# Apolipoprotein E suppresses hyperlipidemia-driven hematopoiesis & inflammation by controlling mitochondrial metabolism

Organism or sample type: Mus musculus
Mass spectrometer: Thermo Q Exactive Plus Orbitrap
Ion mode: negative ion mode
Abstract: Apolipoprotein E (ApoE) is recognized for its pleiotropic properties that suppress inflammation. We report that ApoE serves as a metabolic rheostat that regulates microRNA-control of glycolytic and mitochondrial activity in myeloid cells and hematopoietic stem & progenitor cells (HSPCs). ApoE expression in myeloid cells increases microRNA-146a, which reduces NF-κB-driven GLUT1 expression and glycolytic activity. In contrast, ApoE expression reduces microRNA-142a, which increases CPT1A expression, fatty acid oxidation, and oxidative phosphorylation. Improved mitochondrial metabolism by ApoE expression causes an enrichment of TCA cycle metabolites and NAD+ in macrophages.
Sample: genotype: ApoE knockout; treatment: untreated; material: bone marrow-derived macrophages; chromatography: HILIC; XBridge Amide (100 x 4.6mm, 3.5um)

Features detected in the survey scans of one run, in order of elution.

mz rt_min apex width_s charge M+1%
306.0867 8.76 1.8e6 7 1 7
125.0068 8.76 1.7e6 15 - -
266.0700 8.76 1.3e6 7 1 10
308.0988 8.76 1.3e6 10 1 20
79.9574 8.76 1.2e6 12 - -
128.0353 8.79 9.3e7 10 1 5
310.1145 8.79 3.3e6 8 1 13
124.0112 8.79 1.6e6 15 1 12
286.9780 8.82 6.2e6 10 1 3
60.0171 8.82 3.9e6 5 - -
291.0058 8.82 3.1e6 8 1 8
124.0026 8.82 1.5e6 17 - -
206.0105 8.82 1.4e6 17 1 4
156.9836 8.82 1.1e6 13 - -
221.9845 8.85 1.9e7 10 1 4
181.0719 8.85 1.9e7 15 1 6
226.0124 8.85 5.8e6 8 1 6
265.0749 8.85 3.4e6 27 1 8
319.9617 8.85 2.4e6 10 1 7
301.0518 8.85 2.1e6 19 1 11
197.9400 8.85 1.6e6 12 - -
417.9390 8.87 2.0e6 10 1 9
114.0561 8.87 1.6e6 22 - -
156.9963 8.87 1.1e6 20 - -
142.9753 8.93 1.1e6 19 - -
156.9909 8.96 2.0e8 17 1 4
254.9680 8.96 9.3e6 13 1 6
352.9453 8.96 6.7e6 13 1 9
132.9465 8.96 4.9e6 18 1 2
450.9224 8.96 2.2e6 12 1 10
101.0243 8.96 1.5e6 8 - -
156.9844 8.99 1.3e6 15 - -
207.0663 8.99 1.2e6 8 1 16
337.0546 9.01 2.6e6 12 1 11
60.0171 9.04 4.2e6 22 1 2
89.0247 9.07 1.9e7 15 - -
215.0329 9.10 2.3e7 8 1 6
119.0350 9.10 1.5e7 79 1 4
239.0773 9.10 1.1e7 15 1 8
60.0171 9.10 3.8e6 9 - -
113.0245 9.10 3.8e6 15 1 5
143.0350 9.10 2.9e6 15 1 5
71.0139 9.10 2.7e6 15 1 3
61.0180 9.10 2.3e6 141 - -
269.0878 9.10 2.1e6 7 - -
149.0455 9.10 1.1e6 17 1 6
179.0562 9.13 3.5e7 17 1 7
161.0456 9.13 5.7e6 17 1 6
101.0243 9.13 4.0e6 13 1 4
131.0350 9.13 1.3e6 17 - -
238.9940 9.16 1.7e6 22 - -
321.0807 9.18 4.0e6 10 1 10
141.0096 9.18 2.9e6 38 - -
320.9974 9.18 2.3e6 8 1 10
403.0006 9.18 2.0e6 8 1 12
403.0839 9.18 1.2e6 8 - -
140.9568 9.21 1.5e6 7 - -
140.9709 9.21 1.4e6 8 - -
141.0790 9.21 1.1e6 7 - -
116.9725 9.24 1.3e7 21 1 2
127.0013 9.24 4.5e6 34 1 5
171.0277 9.24 1.5e6 21 - -
280.9787 9.26 3.5e6 42 1 9
140.9725 9.26 2.2e6 7 - -
198.9756 9.26 2.0e6 34 - -
291.0075 9.26 1.4e6 64 - -
187.0977 9.26 1.3e6 10 - -
60.0171 9.29 4.2e6 15 - -
141.0773 9.32 1.7e6 18 - -
140.9711 9.35 2.2e6 8 - -
282.9757 9.35 1.1e6 41 - -
362.9821 9.37 3.7e6 44 1 9
141.3644 9.37 1.3e6 18 - -
70.3401 9.37 1.3e6 8 - -
608.9917 9.37 1.2e6 37 1 20
373.0111 9.37 1.1e6 73 - -
141.0616 9.40 2.2e6 10 - -
141.3627 9.40 1.5e6 8 - -
119.0350 9.43 6.4e6 36 - -
141.0111 9.43 6.0e6 34 - -
61.2282 9.43 2.7e6 15 - -
140.6713 9.43 1.8e6 21 - -
633.0382 9.45 4.3e7 124 - -
553.0365 9.45 2.8e6 124 - -
444.9853 9.45 2.1e6 65 - -
223.0314 9.45 1.6e6 130 - -
305.0378 9.45 1.4e6 129 - -
364.9790 9.45 1.2e6 36 - -
387.0473 9.45 1.1e6 121 - -
551.0316 9.48 7.4e7 124 - -
470.0329 9.48 1.6e7 124 - -
797.0470 9.48 8.9e6 75 1 29
141.0628 9.48 2.4e6 23 - -
635.0433 9.48 2.2e6 122 - -
526.9877 9.48 1.8e6 59 1 13
70.3401 9.48 1.5e6 44 - -
140.9982 9.48 1.5e6 23 - -
116.9725 9.51 8.7e6 23 - -
756.0462 9.54 2.8e6 70 - -
715.0425 9.56 2.4e7 122 1 21
552.0351 9.56 1.1e7 122 - -
634.0416 9.56 8.0e6 121 - -
879.0515 9.56 3.4e6 122 1 28
141.0081 9.56 1.7e6 39 - -
387.0004 9.56 1.2e6 124 - -
756.5479 9.56 1.1e6 70 - -
674.0417 9.56 1.1e6 73 - -
141.0170 9.59 8.3e8 135 - -
305.0232 9.59 2.2e8 127 - -
223.0200 9.59 1.9e8 130 - -
387.0265 9.59 1.8e8 126 1 11
469.0296 9.59 1.2e8 124 - -
471.0342 9.59 3.2e6 124 - -
61.2273 9.59 1.3e6 29 - -
838.0510 9.62 2.0e6 68 - -
140.9550 9.70 1.7e6 39 - -
717.0477 9.70 1.3e6 122 - -
190.0157 9.75 1.3e6 15 - -
141.0215 9.78 4.3e6 108 - -
389.0311 9.78 4.3e6 127 - -
567.0077 9.78 2.2e6 47 - -
140.9704 9.78 2.0e6 8 - -
649.0117 9.78 1.7e6 55 - -
140.9982 9.78 1.2e6 24 - -
223.0292 9.78 1.2e6 130 - -
662.0638 9.78 1.1e6 11 - -
170.0436 9.81 8.0e6 13 1 6
141.0118 9.81 5.4e6 41 - -
403.0005 9.81 2.8e6 46 1 14
485.0033 9.81 2.8e6 49 1 19
320.9973 9.81 2.7e6 49 1 9
334.0498 9.81 2.4e6 13 1 12
286.0602 9.81 2.3e6 10 - -
416.0530 9.81 2.1e6 13 1 16
498.0556 9.81 1.7e6 13 1 20
252.0465 9.81 1.7e6 13 - -
580.0600 9.81 1.2e6 13 1 19
88.0406 9.83 4.2e6 15 1 4
118.0510 9.94 3.8e6 11 1 6
140.9722 9.94 2.4e6 37 - -
282.0572 9.94 1.3e6 11 - -
364.0606 9.94 1.2e6 13 - -
200.0542 9.97 6.6e6 13 1 6
141.0116 10.00 5.8e6 26 - -
116.9725 10.00 5.4e6 21 - -
225.0241 10.02 2.3e6 129 - -
140.9987 10.08 1.3e6 13 - -
141.0616 10.11 2.3e6 13 - -
141.0244 10.13 2.7e6 129 - -
140.6711 10.13 1.4e6 20 - -
141.0114 10.16 5.6e6 42 - -
308.0988 10.16 1.5e6 13 1 20
223.0086 10.16 1.4e6 130 - -
119.0350 10.19 6.5e6 18 - -
142.0202 10.21 3.5e7 135 1 1
60.0171 10.21 3.6e6 41 - -
140.9553 10.21 1.6e6 28 - -
140.9728 10.27 2.1e6 11 - -
156.0279 10.30 1.7e6 13 - -
119.0350 10.35 6.3e6 11 - -
141.0622 10.35 2.3e6 52 - -
141.0358 10.35 1.9e6 13 - -
140.9972 10.38 1.5e6 11 - -
141.3636 10.40 1.4e6 21 - -
555.0787 10.46 2.8e6 13 1 17
140.9710 10.46 2.4e6 13 - -
719.0872 10.46 1.2e6 13 1 29
227.0650 10.49 1.9e7 13 1 7
145.0618 10.49 1.7e7 13 1 6
309.0682 10.49 5.8e6 13 1 10
391.0714 10.49 5.3e6 13 1 13
127.0513 10.49 1.4e6 11 - -
473.0744 10.51 3.8e6 13 1 16
316.1169 10.51 3.0e6 11 1 14
637.0831 10.51 1.9e6 13 - -
398.1201 10.51 1.8e6 11 1 13
480.1230 10.51 1.4e6 13 - -
119.0350 10.54 6.6e6 38 - -
117.0193 10.57 6.2e6 10 1 5
141.0789 10.57 1.5e6 20 - -
221.0045 10.59 3.3e6 10 1 5
303.0077 10.59 2.4e6 10 1 10
199.0226 10.59 2.1e6 10 - -
385.0110 10.59 1.7e6 8 - -
141.0112 10.62 6.0e6 39 - -
143.0211 10.62 5.8e6 135 - -
141.1912 10.62 1.7e6 69 - -
186.0384 10.65 2.2e6 15 - -
127.9965 10.65 1.1e6 132 - -
141.3641 10.73 1.2e6 24 - -
140.8416 10.76 1.1e6 70 - -
140.9721 10.79 2.3e6 15 - -
214.0487 10.84 4.5e6 13 1 6
296.0517 10.84 1.7e6 11 - -
140.9557 10.84 1.6e6 49 - -
70.3402 10.84 1.3e6 39 - -
378.0551 10.84 1.1e6 10 - -
141.0260 10.87 1.6e6 91 - -
141.3627 10.87 1.3e6 20 - -
140.9981 10.89 1.2e6 29 - -
